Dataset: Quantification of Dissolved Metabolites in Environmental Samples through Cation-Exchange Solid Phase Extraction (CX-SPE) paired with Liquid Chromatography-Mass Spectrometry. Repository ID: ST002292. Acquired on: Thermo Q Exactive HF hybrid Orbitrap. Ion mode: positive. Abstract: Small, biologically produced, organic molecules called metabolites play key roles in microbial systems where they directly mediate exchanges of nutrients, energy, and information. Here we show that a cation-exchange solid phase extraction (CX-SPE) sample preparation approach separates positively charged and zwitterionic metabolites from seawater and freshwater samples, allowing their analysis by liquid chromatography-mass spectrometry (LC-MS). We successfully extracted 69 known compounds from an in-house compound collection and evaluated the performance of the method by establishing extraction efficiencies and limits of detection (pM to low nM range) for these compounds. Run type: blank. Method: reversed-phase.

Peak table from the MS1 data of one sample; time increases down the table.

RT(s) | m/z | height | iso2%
414 | 298.157 | 4.2e5 | -
414 | 226.090 | 4.0e5 | -
414 | 147.044 | 8.0e4 | -
414 | 295.173 | 1.9e5 | -
414 | 196.059 | 8.7e4 | -
415 | 219.138 | 3.6e5 | -
415 | 215.107 | 1.7e5 | -
415 | 241.086 | 1.5e5 | -
415 | 204.139 | 1.0e5 | -
415 | 230.154 | 2.0e5 | -
416 | 211.079 | 8.8e4 | -
416 | 181.122 | 3.9e5 | -
416 | 259.133 | 3.2e5 | -
416 | 234.185 | 2.4e5 | -
416 | 175.112 | 2.0e5 | -
416 | 261.109 | 1.9e5 | -
416 | 267.069 | 1.0e5 | -
417 | 263.164 | 1.3e5 | -
417 | 188.563 | 4.3e5 | -
417 | 126.092 | 2.0e5 | -
417 | 272.186 | 9.0e4 | -
417 | 221.163 | 8.4e4 | -
417 | 250.144 | 2.9e5 | -
417 | 227.128 | 1.8e5 | -
417 | 245.154 | 7.8e4 | -
417 | 227.068 | 9.7e4 | -
418 | 124.041 | 1.3e5 | -
418 | 194.154 | 4.1e5 | -
418 | 249.149 | 1.5e5 | -
418 | 226.180 | 1.2e5 | -
418 | 138.128 | 9.4e4 | -
418 | 188.563 | 4.6e5 | -
418 | 175.075 | 3.3e5 | -
418 | 221.117 | 1.7e5 | -
419 | 165.091 | 3.6e5 | -
419 | 257.117 | 1.3e5 | -
420 | 319.118 | 1.5e5 | -
420 | 158.986 | 7.7e4 | -
420 | 235.097 | 2.1e5 | -
420 | 275.164 | 1.2e5 | -
420 | 246.243 | 8.5e4 | -
421 | 188.107 | 2.2e5 | -
421 | 302.139 | 1.9e5 | -
422 | 277.180 | 1.3e5 | -
422 | 217.086 | 1.1e5 | -
422 | 175.112 | 2.9e5 | -
422 | 266.175 | 1.2e5 | -
422 | 251.110 | 8.4e4 | -
423 | 273.112 | 1.5e5 | -
423 | 261.110 | 3.6e5 | -
423 | 239.128 | 3.3e5 | -
423 | 438.083 | 3.2e5 | -
423 | 205.122 | 2.7e5 | -
423 | 284.186 | 2.3e5 | -
423 | 291.069 | 1.2e5 | -
423 | 187.112 | 1.0e5 | -
423 | 350.175 | 8.8e4 | -
424 | 277.144 | 1.1e5 | -
424 | 109.102 | 9.6e4 | -
424 | 191.070 | 8.1e4 | -
424 | 303.069 | 2.7e5 | -
424 | 173.096 | 1.1e5 | -
424 | 230.096 | 8.2e4 | -
424 | 155.107 | 8.1e4 | -
425 | 207.102 | 3.5e5 | -
425 | 348.127 | 2.4e5 | -
425 | 265.126 | 1.6e5 | -
425 | 325.051 | 1.0e5 | -
425 | 219.102 | 3.8e5 | -
425 | 298.157 | 3.7e5 | -
425 | 227.070 | 3.4e5 | 44
425 | 299.164 | 1.2e5 | -
426 | 239.110 | 9.7e4 | -
426 | 236.120 | 2.1e5 | -
426 | 428.117 | 2.6e5 | -
426 | 490.064 | 1.7e5 | -
426 | 393.079 | 1.5e5 | -
426 | 223.115 | 1.5e5 | -
426 | 167.999 | 1.0e5 | -
426 | 285.112 | 8.8e4 | -
427 | 213.131 | 3.2e5 | -
427 | 222.185 | 9.4e4 | -
427 | 188.563 | 4.0e5 | -
427 | 256.046 | 1.5e5 | -
427 | 305.139 | 1.2e5 | -
427 | 242.157 | 8.2e4 | -
427 | 203.147 | 1.9e5 | -
427 | 299.092 | 1.2e5 | -
428 | 165.128 | 3.2e5 | -
428 | 247.170 | 9.4e4 | -
429 | 219.138 | 3.1e5 | -
429 | 282.207 | 1.9e5 | -
429 | 137.096 | 9.3e4 | -
429 | 233.154 | 1.6e5 | -
429 | 274.144 | 9.6e4 | -
429 | 203.070 | 7.7e4 | -
429 | 173.096 | 1.1e5 | -
430 | 273.089 | 8.7e4 | -
430 | 177.091 | 2.0e5 | -
431 | 233.111 | 1.9e5 | -
